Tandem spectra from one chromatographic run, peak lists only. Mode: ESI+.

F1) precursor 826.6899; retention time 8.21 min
# peak_mz	int [%]
184.0738	26.5
614.6250	1.6
654.6156	12.3
767.6146	1.1
778.6078	27.1
797.1391	1.1
815.6987	100.0
816.7035	1.9

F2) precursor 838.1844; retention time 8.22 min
# peak_mz	int [%]
654.6141	68.4
655.6161	11.6
778.6075	100.0
779.6105	26.5
838.1824	18.3

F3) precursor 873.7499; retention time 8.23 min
# peak_mz	int [%]
184.0735	16.7
815.6987	100.0
873.7478	15.7

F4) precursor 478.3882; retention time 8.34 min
# peak_mz	int [%]
88.0758	13.3
88.1138	100.0
162.9428	1.2
265.2738	1.0
282.0501	2.1
371.1299	1.2
379.2309	2.4
427.8265	13.9
450.2051	3.3
460.1761	2.0
460.1973	5.0
478.3843	55.2

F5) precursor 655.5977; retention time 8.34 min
# peak_mz	int [%]
59.0629	26.2
265.2699	8.1
355.2851	33.5
355.3714	11.5
356.2849	28.2
381.3030	20.8
382.3025	37.8
384.3174	14.0
409.3322	18.5
410.3256	17.7
438.3668	20.7
466.3898	8.2
467.4099	8.2
468.4214	12.4
522.4676	15.7
550.4856	32.5
620.5613	52.6
637.6284	100.0

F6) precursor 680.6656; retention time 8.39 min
# peak_mz	int [%]
59.0631	14.7
100.1137	0.9
264.2702	1.4
381.3004	2.3
383.3145	1.5
463.3756	1.1
491.4101	1.5
495.2625	1.5
519.4396	0.6
551.3255	2.0
581.5999	1.3
603.5331	0.6
604.6000	4.5
607.3860	2.2
622.6100	1.1
662.6393	1.9
663.4513	9.2
680.6639	100.0

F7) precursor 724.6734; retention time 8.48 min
# peak_mz	int [%]
83.0861	5.5
100.1137	100.0
236.2420	4.5
237.2416	4.0
361.2706	5.9
370.3445	4.9
493.4355	6.5
604.6076	4.5
605.6066	4.5
606.6077	14.5
607.5854	4.5
607.6171	28.4
609.5718	6.3
622.6345	4.1
624.6176	5.5
625.6273	18.6
706.6906	9.8
707.4975	7.8

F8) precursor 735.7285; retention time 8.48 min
# peak_mz	int [%]
88.1136	20.4
184.0719	3.2
185.0727	1.5
250.2511	1.1
262.2528	8.3
264.2677	2.0
278.2892	1.1
280.2640	2.8
282.2814	1.9
339.2884	2.7
612.6099	3.1
618.6047	2.9
618.6262	4.7
630.6154	45.7
636.6236	11.9
648.6237	21.2
718.5400	0.9
735.7275	100.0

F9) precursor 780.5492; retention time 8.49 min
# peak_mz	int [%]
100.1130	2.0
146.9799	1.2
184.0724	3.1
389.3075	0.6
474.3224	0.5
475.3297	0.5
507.4032	0.6
575.4956	1.6
575.5197	0.6
597.4854	7.8
720.5838	0.7
721.4734	10.1
745.6259	3.1
763.6298	0.8
780.5508	100.0

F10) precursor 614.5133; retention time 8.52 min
# peak_mz	int [%]
83.0894	1.7
100.1130	35.1
262.2553	3.5
263.2571	3.3
267.0034	2.0
281.0135	5.9
295.0249	2.6
313.2805	3.4
341.3050	2.7
549.3261	3.2
551.3011	3.8
563.3383	9.7
579.3790	3.6
579.4922	2.0
579.5360	15.5
597.4059	6.7
597.5473	2.0
614.5137	100.0

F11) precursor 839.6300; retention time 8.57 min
# peak_mz	int [%]
184.0728	6.5
185.0729	2.1
522.2519	3.1
655.6116	2.3
656.6259	12.1
659.6566	3.4
698.6567	2.3
762.4909	10.3
762.5239	2.2
774.5400	6.2
779.5469	6.3
779.6021	4.6
780.6138	36.8
781.5330	2.5
781.5850	2.2
792.5558	7.2
804.5650	2.2
839.6349	100.0

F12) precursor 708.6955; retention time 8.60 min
# peak_mz	int [%]
59.0631	8.9
385.3424	4.9
386.3498	2.4
387.3587	3.3
495.2597	3.5
551.3294	3.3
579.3561	4.5
593.5046	3.5
593.5452	2.0
593.5834	2.3
607.3834	6.6
645.6370	3.5
649.5447	1.9
650.6567	2.8
663.4458	6.2
663.5039	1.9
691.4819	30.2
708.6942	100.0

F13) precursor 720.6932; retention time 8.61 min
# peak_mz	int [%]
59.0628	9.2
88.1122	1.3
184.0724	2.7
247.2445	1.8
278.2881	2.1
335.2172	1.2
369.3488	1.5
579.5309	25.5
601.6033	2.5
605.5504	4.2
619.6191	4.0
619.6409	2.8
621.6324	4.5
644.6306	2.6
660.6195	2.0
685.5725	1.0
702.6138	1.0
720.6935	100.0

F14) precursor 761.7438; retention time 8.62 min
# peak_mz	int [%]
184.0730	64.0
185.0762	11.1
264.2686	15.6
278.2818	2.8
282.2807	3.5
310.3094	3.6
626.6210	10.0
644.6335	100.0
662.6426	27.0
744.5504	6.4
761.7509	21.5

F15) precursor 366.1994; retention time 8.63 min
# peak_mz	int [%]
84.0823	2.8
88.1137	26.6
127.0858	5.2
139.0117	5.0
201.0468	10.6
201.0573	3.3
223.0993	2.3
223.1141	3.4
254.9084	2.5
261.9990	5.0
265.1405	11.3
279.0936	100.0
279.1763	1.3
366.2047	17.0

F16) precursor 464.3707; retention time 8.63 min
# peak_mz	int [%]
73.0547	5.8
74.0975	67.6
281.1998	5.7
341.0173	6.3
343.0121	59.2
429.0890	14.1
431.0735	3.5
431.0947	46.8
434.3353	24.7
447.1056	17.4
447.1195	49.7
464.3695	100.0

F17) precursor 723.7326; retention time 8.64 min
# peak_mz	int [%]
88.1133	26.6
250.2525	2.5
264.2675	9.1
282.2797	1.4
284.2952	1.2
302.3025	1.4
369.3513	1.9
370.3536	2.8
580.3640	0.6
588.6091	2.1
600.6082	5.2
606.6176	5.3
608.5701	0.9
618.6163	56.7
624.6264	34.9
636.6272	22.1
706.4988	5.1
723.7302	100.0

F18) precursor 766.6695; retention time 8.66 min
# peak_mz	int [%]
88.1127	8.1
184.0741	7.0
308.2952	29.3
309.2957	1.9
310.3095	2.3
361.2747	18.6
580.5249	2.3
581.5352	3.2
581.5557	2.7
583.5501	2.0
625.5063	2.9
649.6294	5.7
667.5739	1.5
707.5049	4.8
708.3806	2.9
748.5383	4.4
749.5344	2.1
766.6603	100.0

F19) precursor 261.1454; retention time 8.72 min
# peak_mz	int [%]
54.9888	8.2
98.9767	100.0
99.9792	31.0
140.0017	34.9
141.0058	20.1
141.0406	12.9
158.9973	37.4
159.0302	13.9
159.0372	11.8
160.0007	14.6
160.0372	40.3
177.0792	6.2
200.9692	9.0
201.0194	6.2
201.0587	24.0
201.0805	7.6
218.1331	4.0
244.1317	4.2

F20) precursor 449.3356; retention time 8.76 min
# peak_mz	int [%]
59.0634	75.1
59.0861	1.7
348.2094	7.0
350.3342	11.2
366.1909	8.6
449.3374	100.0

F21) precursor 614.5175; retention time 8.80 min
# peak_mz	int [%]
83.0882	2.7
100.1130	26.0
133.0809	1.1
264.2696	10.1
281.0141	2.9
313.2777	1.0
425.3980	5.1
429.2336	3.3
453.4264	4.9
563.3416	4.0
579.1887	0.8
579.3513	0.9
579.3751	4.7
579.5476	2.2
597.3907	1.9
597.4423	1.3
597.5280	3.2
614.5178	100.0

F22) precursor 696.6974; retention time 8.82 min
# peak_mz	int [%]
59.0633	2.8
88.1134	2.1
252.2691	2.0
264.2681	15.9
265.2717	11.8
282.2809	2.8
283.2816	2.2
369.3486	4.8
579.5350	4.7
581.5392	54.2
603.6273	2.9
609.6394	2.9
615.6249	7.4
632.6307	5.3
633.6345	100.0
651.6439	32.4
661.6045	2.1
696.6973	39.7

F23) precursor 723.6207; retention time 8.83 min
# peak_mz	int [%]
74.0982	22.6
252.2656	1.9
264.2677	18.8
282.2762	3.6
454.2233	2.0
579.3596	2.0
580.3619	7.4
608.5674	7.0
614.6190	9.4
632.6326	89.8
650.6431	31.1
660.6319	1.9
663.4368	2.0
663.4599	2.0
663.4805	1.8
682.3591	1.9
705.4719	1.6
706.5008	100.0

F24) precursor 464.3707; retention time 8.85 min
# peak_mz	int [%]
73.0507	7.8
74.0985	58.5
147.0618	5.6
341.0253	5.6
342.9933	2.8
343.0140	34.0
431.0715	4.8
431.0913	12.5
447.1199	74.6
464.3679	100.0

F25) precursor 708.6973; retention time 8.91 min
# peak_mz	int [%]
59.0634	11.7
369.3515	1.1
385.3439	1.3
407.3158	1.2
409.3323	6.0
411.3462	11.3
435.3461	9.6
437.3617	2.0
463.3696	1.5
549.4842	5.0
575.5026	6.1
603.5344	2.5
609.6324	2.5
632.6344	2.3
663.4460	1.2
673.5992	2.0
691.5864	1.1
708.6951	100.0

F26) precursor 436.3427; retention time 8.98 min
# peak_mz	int [%]
85.0415	2.0
100.1153	7.4
102.1236	2.1
113.1446	2.3
121.0216	3.5
149.0229	83.3
167.0328	13.7
222.1455	6.3
261.1533	5.1
271.9683	7.0
279.1590	37.3
311.1388	7.5
334.9534	3.9
349.2083	4.0
353.1811	10.0
353.2129	10.0
391.2839	82.2
436.3398	100.0

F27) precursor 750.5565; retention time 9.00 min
# peak_mz	int [%]
88.1132	9.9
361.2727	2.0
387.2823	1.4
432.3491	5.7
632.6228	1.2
633.6321	5.1
635.5514	1.2
642.5809	1.0
651.6400	2.9
688.5967	1.2
692.4731	0.9
693.3663	3.3
709.3779	49.3
715.5922	2.5
732.6048	1.0
733.5188	1.8
733.5583	2.6
750.5539	100.0

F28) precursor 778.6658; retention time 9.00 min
# peak_mz	int [%]
100.1130	2.3
193.0174	1.3
221.0481	8.5
237.0445	2.3
461.2903	3.4
473.3275	12.1
489.3216	1.7
547.4702	4.4
549.4917	1.3
661.6624	1.3
679.6628	1.8
713.5751	1.9
718.6593	1.2
725.6093	6.0
743.6163	45.4
760.6421	2.0
761.6269	4.8
778.6561	100.0

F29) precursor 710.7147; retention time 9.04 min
# peak_mz	int [%]
59.0634	9.8
88.1132	5.5
100.1149	4.5
264.2696	5.9
265.2701	3.4
411.3437	5.9
439.3824	7.1
465.3939	7.2
467.4133	7.2
493.4273	16.6
521.4567	7.6
623.6529	8.9
629.6438	3.2
647.6509	34.1
652.6567	2.0
665.6599	11.4
675.6089	4.3
710.7120	100.0

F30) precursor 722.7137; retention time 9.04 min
# peak_mz	int [%]
59.0637	10.4
264.2694	0.6
268.3012	0.6
369.3519	1.8
423.3450	0.8
425.3650	1.6
449.3616	0.5
463.3689	0.7
521.4528	0.8
605.6362	1.7
607.5687	1.3
622.6460	1.6
623.6528	8.0
646.6475	3.4
664.6591	1.3
704.6931	1.3
705.5043	0.6
722.7122	100.0

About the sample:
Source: Homo sapiens
Clinical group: healthy control
Method: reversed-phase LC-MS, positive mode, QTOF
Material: plasma
Treatment: rest
Dataset: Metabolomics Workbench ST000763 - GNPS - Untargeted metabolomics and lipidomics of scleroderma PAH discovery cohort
